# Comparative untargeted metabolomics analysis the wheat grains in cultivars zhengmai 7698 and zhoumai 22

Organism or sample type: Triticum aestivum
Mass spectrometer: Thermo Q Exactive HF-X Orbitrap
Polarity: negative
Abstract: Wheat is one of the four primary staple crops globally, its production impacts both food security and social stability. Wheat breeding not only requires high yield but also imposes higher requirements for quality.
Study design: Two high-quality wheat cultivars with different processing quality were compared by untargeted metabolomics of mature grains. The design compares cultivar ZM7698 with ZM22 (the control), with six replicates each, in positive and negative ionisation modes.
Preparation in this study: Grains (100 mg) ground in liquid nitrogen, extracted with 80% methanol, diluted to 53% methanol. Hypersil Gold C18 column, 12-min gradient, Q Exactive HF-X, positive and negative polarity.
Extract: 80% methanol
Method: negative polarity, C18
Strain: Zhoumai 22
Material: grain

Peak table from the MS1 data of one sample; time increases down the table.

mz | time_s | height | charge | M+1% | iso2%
202.9931 | 362 | 5.0e6 | - | - | -
294.9821 | 362 | 5.0e6 | - | - | -
311.0128 | 362 | 4.1e6 | - | - | -
589.3237 | 362 | 3.9e6 | - | - | -
289.1659 | 362 | 3.6e6 | - | - | -
593.3552 | 362 | 3.1e6 | - | - | -
429.0368 | 362 | 3.0e6 | - | - | -
140.9947 | 362 | 3.0e6 | - | - | -
495.0284 | 362 | 2.7e6 | - | - | -
249.0153 | 362 | 2.5e6 | - | - | -
613.3208 | 362 | 2.4e6 | - | - | -
413.2166 | 362 | 2.0e6 | - | - | -
341.1099 | 362 | 1.9e6 | - | - | -
303.2177 | 362 | 1.4e6 | - | - | -
358.9949 | 363 | 6.8e6 | - | - | -
269.0021 | 363 | 6.0e6 | - | - | -
415.0210 | 363 | 5.4e6 | - | - | -
326.9886 | 363 | 5.4e6 | - | - | -
559.3127 | 363 | 4.9e6 | 1 | 34 | -
331.0010 | 363 | 4.4e6 | - | - | -
329.1008 | 363 | 4.2e6 | - | - | -
255.0058 | 363 | 4.0e6 | - | - | -
263.0114 | 363 | 4.0e6 | - | - | -
463.0221 | 363 | 3.9e6 | - | - | -
293.0036 | 363 | 3.6e6 | - | - | -
329.0670 | 363 | 3.6e6 | - | - | -
657.3111 | 363 | 3.0e6 | - | - | -
401.0413 | 363 | 2.7e6 | - | - | -
417.0366 | 363 | 2.3e6 | - | - | -
457.0307 | 363 | 2.2e6 | - | - | -
511.0023 | 363 | 2.0e6 | - | - | -
447.2605 | 363 | 1.8e6 | - | - | -
372.2477 | 363 | 1.7e6 | - | - | -
505.0330 | 363 | 1.5e6 | - | - | -
317.1031 | 363 | 4.2e6 | - | - | -
275.0129 | 363 | 2.5e6 | - | - | -
325.1082 | 363 | 2.4e6 | - | - | -
301.1082 | 363 | 2.2e6 | - | - | -
478.9959 | 363 | 1.8e6 | - | - | -
439.2315 | 363 | 1.6e6 | - | - | -
240.9901 | 364 | 5.4e6 | - | - | -
514.2849 | 364 | 3.4e6 | - | - | -
309.0164 | 364 | 2.6e6 | - | - | -
329.0227 | 364 | 2.2e6 | - | - | -
185.1177 | 364 | 2.1e6 | - | - | -
293.0224 | 364 | 1.9e6 | - | - | -
286.9767 | 364 | 1.6e6 | - | - | -
324.9920 | 365 | 5.6e6 | - | - | -
486.2712 | 365 | 5.5e6 | - | - | -
260.9964 | 365 | 5.1e6 | - | - | -
284.9808 | 365 | 2.3e6 | - | - | -
527.0348 | 365 | 2.1e6 | - | - | -
689.3761 | 365 | 9.0e6 | 1 | 33 | 24
733.3661 | 365 | 7.8e6 | 1 | 37 | 29
339.1813 | 365 | 7.6e6 | - | - | -
549.3285 | 365 | 7.1e6 | 1 | 35 | -
329.0037 | 365 | 5.4e6 | - | - | -
298.9947 | 365 | 5.1e6 | - | - | -
269.0460 | 365 | 4.2e6 | - | - | -
339.0868 | 365 | 3.8e6 | - | - | -
299.0564 | 365 | 3.2e6 | - | - | -
159.1018 | 365 | 3.0e6 | - | - | -
306.9824 | 365 | 2.4e6 | - | - | -
476.9992 | 365 | 1.8e6 | - | - | -
755.3480 | 365 | 1.7e6 | - | - | -
543.3172 | 365 | 1.4e6 | - | - | -
405.0170 | 366 | 7.5e6 | - | - | -
296.1480 | 366 | 2.5e6 | - | - | -
250.1423 | 366 | 2.2e6 | - | - | -
383.0777 | 366 | 2.1e6 | - | - | -
175.1121 | 366 | 2.0e6 | - | - | -
361.0290 | 366 | 1.8e6 | - | - | -
711.3575 | 366 | 1.8e6 | - | - | -
499.0402 | 366 | 1.7e6 | - | - | -
171.1019 | 366 | 5.3e6 | - | - | -
344.9978 | 366 | 4.4e6 | - | - | -
393.1899 | 366 | 4.1e6 | - | - | -
361.1296 | 366 | 2.1e6 | - | - | -
239.0901 | 366 | 2.0e6 | - | - | -
379.2968 | 366 | 1.5e6 | - | - | -
221.6495 | 366 | 1.3e6 | - | - | -
363.0073 | 367 | 4.8e6 | - | - | -
327.1815 | 367 | 1.8e6 | - | - | -
213.1129 | 367 | 5.2e6 | - | - | -
315.0074 | 367 | 4.2e6 | - | - | -
327.0072 | 367 | 3.9e6 | - | - | -
649.3810 | 367 | 2.8e6 | - | - | -
235.0950 | 367 | 2.7e6 | - | - | -
169.1226 | 367 | 1.7e6 | - | - | -
239.0131 | 367 | 1.4e6 | - | - | -
265.1444 | 367 | 1.4e6 | - | - | -
647.3656 | 368 | 8.3e6 | 1 | 36 | -
323.1865 | 368 | 5.3e6 | - | - | -
431.0985 | 368 | 5.2e6 | - | - | -
295.0008 | 368 | 5.0e6 | - | - | -
303.0070 | 368 | 4.9e6 | - | - | -
347.0135 | 368 | 3.6e6 | - | - | -
445.0114 | 368 | 3.5e6 | - | - | -
391.1743 | 368 | 2.6e6 | - | - | -
179.0118 | 368 | 1.5e6 | - | - | -
361.0105 | 369 | 4.8e6 | - | - | -
259.0614 | 369 | 3.4e6 | - | - | -
397.0929 | 369 | 3.3e6 | - | - | -
209.1180 | 369 | 3.0e6 | - | - | -
278.9875 | 369 | 5.8e6 | - | - | -
286.9944 | 369 | 5.5e6 | - | - | -
403.0209 | 369 | 4.5e6 | - | - | -
288.9914 | 369 | 3.9e6 | - | - | -
479.0339 | 369 | 3.1e6 | - | - | -
373.2496 | 369 | 2.2e6 | - | - | -
281.0030 | 370 | 6.3e6 | - | - | -
312.9733 | 370 | 5.7e6 | - | - | -
266.9867 | 370 | 5.7e6 | - | - | -
246.9811 | 370 | 5.3e6 | - | - | -
451.0391 | 370 | 3.5e6 | - | - | -
357.2548 | 370 | 2.6e6 | - | - | -
545.0254 | 370 | 2.2e6 | - | - | -
275.0320 | 370 | 1.7e6 | - | - | -
253.0506 | 371 | 8.1e6 | - | - | -
211.1336 | 371 | 7.8e6 | - | - | -
300.9917 | 371 | 7.0e6 | - | - | -
320.9977 | 371 | 6.2e6 | - | - | -
419.0328 | 371 | 4.4e6 | - | - | -
447.0275 | 371 | 4.2e6 | - | - | -
316.9860 | 371 | 4.0e6 | - | - | -
279.1212 | 371 | 3.9e6 | - | - | -
343.0194 | 371 | 3.6e6 | - | - | -
367.0199 | 371 | 3.6e6 | - | - | -
319.0185 | 371 | 3.3e6 | - | - | -
386.9896 | 371 | 3.3e6 | - | - | -
288.1277 | 371 | 1.7e6 | - | - | -
377.2913 | 372 | 7.2e6 | 1 | 26 | -
391.0015 | 372 | 6.4e6 | - | - | -
437.0234 | 372 | 6.0e6 | - | - | -
465.0179 | 372 | 4.9e6 | - | - | -
287.0123 | 372 | 4.8e6 | - | - | -
365.0044 | 372 | 4.4e6 | - | - | -
418.9958 | 372 | 4.4e6 | - | - | -
449.2761 | 372 | 4.1e6 | - | - | -
397.0108 | 372 | 4.0e6 | - | - | -
292.9855 | 372 | 3.7e6 | - | - | -
290.9876 | 372 | 3.6e6 | - | - | -
307.0184 | 372 | 3.6e6 | - | - | -
399.0263 | 372 | 3.0e6 | - | - | -
423.2971 | 372 | 2.8e6 | - | - | -
379.0203 | 372 | 2.8e6 | - | - | -
389.0232 | 372 | 2.1e6 | - | - | -
461.0434 | 372 | 2.1e6 | - | - | -
433.0471 | 372 | 2.1e6 | - | - | -
274.1121 | 372 | 2.0e6 | - | - | -
381.0351 | 372 | 1.8e6 | - | - | -
457.1145 | 372 | 1.8e6 | - | - | -
465.0541 | 372 | 1.7e6 | - | - | -
321.1708 | 372 | 1.6e6 | - | - | -
433.0114 | 372 | 5.5e6 | - | - | -
353.0042 | 372 | 5.0e6 | - | - | -
332.9982 | 372 | 4.7e6 | - | - | -
359.0137 | 372 | 3.9e6 | - | - | -
395.0139 | 372 | 3.8e6 | - | - | -
416.9990 | 372 | 3.6e6 | - | - | -
481.0123 | 372 | 3.4e6 | - | - | -
349.2000 | 372 | 3.3e6 | - | - | -
435.0272 | 372 | 3.3e6 | - | - | -
270.9815 | 372 | 3.0e6 | - | - | -
513.0185 | 372 | 2.4e6 | - | - | -
251.0925 | 372 | 2.2e6 | - | - | -
369.2284 | 372 | 1.9e6 | - | - | -
563.0139 | 372 | 1.8e6 | - | - | -
443.0334 | 372 | 1.8e6 | - | - | -
389.0052 | 373 | 5.6e6 | - | - | -
421.0115 | 373 | 4.9e6 | - | - | -
379.0011 | 373 | 4.7e6 | - | - | -
367.2105 | 373 | 4.5e6 | - | - | -
335.0135 | 373 | 3.9e6 | - | - | -
310.9947 | 373 | 3.4e6 | - | - | -
463.1933 | 373 | 3.2e6 | - | - | -
459.0273 | 373 | 2.9e6 | - | - | -
236.9791 | 373 | 2.5e6 | - | - | -
391.0209 | 373 | 2.4e6 | - | - | -
341.0220 | 373 | 2.2e6 | - | - | -
339.0249 | 373 | 1.9e6 | - | - | -
367.0823 | 373 | 1.8e6 | - | - | -
539.0348 | 373 | 1.5e6 | - | - | -
556.2336 | 373 | 3.0e6 | - | - | -
339.0874 | 373 | 2.4e6 | - | - | -
256.9853 | 374 | 9.1e6 | - | - | -
280.9852 | 374 | 6.2e6 | - | - | -
334.9954 | 374 | 4.9e6 | - | - | -
305.0983 | 374 | 3.0e6 | - | - | -
475.0212 | 374 | 2.8e6 | - | - | -
197.1178 | 374 | 2.6e6 | - | - | -
223.1449 | 374 | 2.4e6 | - | - | -
229.1443 | 374 | 2.3e6 | - | - | -
449.0432 | 374 | 1.8e6 | - | - | -
509.2355 | 374 | 1.5e6 | - | - | -
305.0030 | 375 | 7.2e6 | - | - | -
423.0079 | 375 | 6.3e6 | - | - | -
441.2474 | 375 | 4.9e6 | - | - | -
338.9886 | 375 | 4.4e6 | - | - | -
413.2196 | 375 | 4.2e6 | - | - | -
